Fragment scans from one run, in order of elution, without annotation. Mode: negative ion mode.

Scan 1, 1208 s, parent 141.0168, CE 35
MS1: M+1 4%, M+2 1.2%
strong (>30%): 59.014

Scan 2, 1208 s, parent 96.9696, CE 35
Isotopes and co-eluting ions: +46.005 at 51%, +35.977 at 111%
strong (>30%): 60.993
medium (5-30%): 55.822 57.370 66.448 66.640 78.959 83.701 89.670 90.373 94.383

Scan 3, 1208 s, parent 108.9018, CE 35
strong (>30%): 55.173 60.117 62.386 78.997

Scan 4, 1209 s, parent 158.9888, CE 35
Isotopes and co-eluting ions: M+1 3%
strong (>30%): 59.014
medium (5-30%): 60.993
weak (<5%): 61.018

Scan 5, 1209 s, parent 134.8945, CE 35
strong (>30%): 59.013 99.925 134.894
medium (5-30%): 73.093

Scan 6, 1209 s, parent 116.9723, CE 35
strong (>30%): 55.057 59.013 64.065 73.029 75.008 93.882 99.925

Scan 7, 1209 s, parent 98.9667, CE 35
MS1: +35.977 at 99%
strong (>30%): 59.013 60.993
medium (5-30%): 56.974 60.159

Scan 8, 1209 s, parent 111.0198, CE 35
strong (>30%): 52.181 53.880 63.339 71.414 88.507 101.668 101.969 102.336 111.019

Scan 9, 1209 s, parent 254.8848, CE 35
strong (>30%): 59.014
medium (5-30%): 156.990
weak (<5%): 149.997 150.003

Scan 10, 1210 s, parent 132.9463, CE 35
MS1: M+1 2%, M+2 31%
strong (>30%): 59.014
medium (5-30%): 53.051 56.929 56.975 72.973

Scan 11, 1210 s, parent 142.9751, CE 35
strong (>30%): 59.014
medium (5-30%): 80.916
weak (<5%): 99.006 136.111

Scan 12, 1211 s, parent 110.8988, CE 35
strong (>30%): 51.375 67.508 78.984 95.714 108.288

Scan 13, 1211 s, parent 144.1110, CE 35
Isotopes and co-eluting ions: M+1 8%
strong (>30%): 59.013 61.931 61.988 130.917 144.110

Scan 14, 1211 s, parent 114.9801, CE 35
strong (>30%): 50.780 51.852 52.604 59.389 61.226 69.401 71.179 81.725 99.511 103.767 104.295

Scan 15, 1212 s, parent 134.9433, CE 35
strong (>30%): 59.013 99.925 107.050

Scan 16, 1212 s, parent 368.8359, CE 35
strong (>30%): 52.049 53.062 73.965 88.916 132.946 265.154 282.181

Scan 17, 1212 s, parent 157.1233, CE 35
strong (>30%): 59.014

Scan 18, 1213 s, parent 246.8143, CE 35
strong (>30%): 108.901 175.076
medium (5-30%): 88.959 135.162 138.173

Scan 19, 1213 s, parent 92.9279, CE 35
strong (>30%): 51.828 56.844 59.013 65.014 67.245 68.331 68.779 72.564 74.587 78.169 81.343 85.667

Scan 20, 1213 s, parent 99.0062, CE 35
strong (>30%): 59.013 60.993
medium (5-30%): 57.389 76.699 77.102

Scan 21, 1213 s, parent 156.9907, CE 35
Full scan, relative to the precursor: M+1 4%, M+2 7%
strong (>30%): 59.014

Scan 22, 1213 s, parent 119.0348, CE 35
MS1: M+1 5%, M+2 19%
strong (>30%): 59.014

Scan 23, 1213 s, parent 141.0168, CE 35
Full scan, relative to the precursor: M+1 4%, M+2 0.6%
strong (>30%): 59.014

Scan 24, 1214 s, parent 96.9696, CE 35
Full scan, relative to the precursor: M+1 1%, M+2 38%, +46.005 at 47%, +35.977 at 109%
strong (>30%): 60.993
medium (5-30%): 62.988 78.959

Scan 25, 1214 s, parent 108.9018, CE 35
strong (>30%): 52.025 55.708 60.313 64.938 107.022

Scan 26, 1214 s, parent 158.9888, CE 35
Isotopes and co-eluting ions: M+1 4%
strong (>30%): 59.014
medium (5-30%): 60.993
weak (<5%): 60.017 61.018

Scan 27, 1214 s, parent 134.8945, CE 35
strong (>30%): 59.013 99.925 134.894
medium (5-30%): 58.081 60.013 60.992 106.880 107.050

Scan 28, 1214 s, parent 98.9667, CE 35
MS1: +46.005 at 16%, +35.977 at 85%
strong (>30%): 59.013 60.993
medium (5-30%): 53.395 58.534

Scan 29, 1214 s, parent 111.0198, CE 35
strong (>30%): 56.223 59.749 65.883 66.636 70.391 72.669 76.433 111.019

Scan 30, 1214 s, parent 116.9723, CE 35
strong (>30%): 59.013 59.960 99.925 102.973 105.005

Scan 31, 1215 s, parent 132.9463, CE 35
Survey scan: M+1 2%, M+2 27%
strong (>30%): 59.013
medium (5-30%): 58.067 78.901 93.942

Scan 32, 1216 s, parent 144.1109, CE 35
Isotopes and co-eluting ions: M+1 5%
strong (>30%): 50.955 61.988 93.961 139.136 144.111

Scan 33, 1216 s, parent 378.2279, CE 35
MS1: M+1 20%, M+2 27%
strong (>30%): 59.013 151.974 376.335
medium (5-30%): 111.098 120.990 143.076

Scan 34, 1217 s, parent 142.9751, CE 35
strong (>30%): 59.014
medium (5-30%): 80.916
weak (<5%): 68.954 87.011 108.024

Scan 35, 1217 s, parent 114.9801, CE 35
strong (>30%): 53.284 55.062 62.808 73.187 74.262 85.524 86.339

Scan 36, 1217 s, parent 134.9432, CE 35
strong (>30%): 54.085 59.013 99.925

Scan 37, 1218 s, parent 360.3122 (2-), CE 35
strong (>30%): 59.014 236.860
medium (5-30%): 69.910 108.901 109.251 110.898 117.863 118.125 118.821 122.301 191.543 202.142 307.137 523.585

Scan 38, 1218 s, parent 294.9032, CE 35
strong (>30%): 59.014
medium (5-30%): 125.925 148.977 185.228 228.036

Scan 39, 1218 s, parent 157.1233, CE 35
strong (>30%): 59.014

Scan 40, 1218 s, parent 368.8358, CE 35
strong (>30%): 59.013 72.962 134.930 168.848 175.164 176.008 182.197 353.855

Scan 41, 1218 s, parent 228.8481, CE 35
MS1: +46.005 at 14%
strong (>30%): 59.013 61.963 99.058 124.155 150.007 205.021

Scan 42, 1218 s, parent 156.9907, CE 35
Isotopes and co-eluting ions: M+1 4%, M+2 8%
strong (>30%): 59.014

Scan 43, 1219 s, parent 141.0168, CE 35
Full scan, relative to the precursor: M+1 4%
strong (>30%): 59.014

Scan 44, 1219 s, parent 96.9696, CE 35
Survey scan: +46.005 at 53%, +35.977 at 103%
strong (>30%): 60.993
medium (5-30%): 51.289 62.944 66.528 68.348 70.132 73.872 74.438 81.110 83.833 93.719

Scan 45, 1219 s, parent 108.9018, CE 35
strong (>30%): 63.671 67.946 68.188 91.857 96.417 97.733 101.925 103.257

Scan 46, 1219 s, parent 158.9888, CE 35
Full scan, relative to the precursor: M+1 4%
strong (>30%): 59.014
medium (5-30%): 60.993
weak (<5%): 60.017 61.018

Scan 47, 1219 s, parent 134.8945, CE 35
strong (>30%): 59.013 99.925 134.894
medium (5-30%): 68.085 85.904

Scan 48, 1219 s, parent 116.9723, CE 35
strong (>30%): 58.126 59.013 69.168 93.186 99.925
medium (5-30%): 66.404 70.230 71.263 74.448 76.447 92.641

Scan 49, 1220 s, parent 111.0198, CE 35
strong (>30%): 51.031 95.113 111.019

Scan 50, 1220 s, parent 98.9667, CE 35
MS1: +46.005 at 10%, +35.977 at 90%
strong (>30%): 59.014 60.993
medium (5-30%): 59.970 70.091

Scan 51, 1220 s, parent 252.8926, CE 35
strong (>30%): 59.013 88.964 102.912 159.127 198.938

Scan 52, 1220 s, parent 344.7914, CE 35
strong (>30%): 80.116 86.072 98.059 108.901 112.120 149.982 187.818 198.110 218.156 231.062 286.087
medium (5-30%): 318.062

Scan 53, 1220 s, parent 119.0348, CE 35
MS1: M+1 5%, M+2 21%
strong (>30%): 59.014

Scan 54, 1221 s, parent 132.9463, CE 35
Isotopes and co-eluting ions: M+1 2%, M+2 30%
strong (>30%): 59.013
medium (5-30%): 53.687 56.377 57.367 58.509 61.735 61.845 69.943 78.716 106.875 121.460

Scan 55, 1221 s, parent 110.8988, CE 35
strong (>30%): 57.827 62.410 64.924 67.045 70.074 72.734 97.292 102.794

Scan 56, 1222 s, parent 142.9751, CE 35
strong (>30%): 59.014
medium (5-30%): 80.916
weak (<5%): 62.673 108.822 120.600 138.521

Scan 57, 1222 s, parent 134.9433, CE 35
strong (>30%): 59.013 99.925 101.873

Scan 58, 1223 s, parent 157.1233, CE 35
strong (>30%): 59.014

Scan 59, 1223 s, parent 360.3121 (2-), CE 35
strong (>30%): 59.013 108.901 236.861
medium (5-30%): 60.093 72.969 110.898 116.704 241.076 274.723 380.005 532.540 595.491 682.091 709.760

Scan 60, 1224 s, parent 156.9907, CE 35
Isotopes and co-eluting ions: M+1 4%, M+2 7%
strong (>30%): 59.014

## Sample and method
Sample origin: Vibrio cholerae
Mass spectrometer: Thermo Fusion Orbitrap
Study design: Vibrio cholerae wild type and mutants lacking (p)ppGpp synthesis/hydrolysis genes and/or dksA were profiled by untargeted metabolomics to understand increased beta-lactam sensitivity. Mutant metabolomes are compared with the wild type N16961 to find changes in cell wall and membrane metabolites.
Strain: N16961 background
Material: bacterial cells
Method: hilic neg
Sample: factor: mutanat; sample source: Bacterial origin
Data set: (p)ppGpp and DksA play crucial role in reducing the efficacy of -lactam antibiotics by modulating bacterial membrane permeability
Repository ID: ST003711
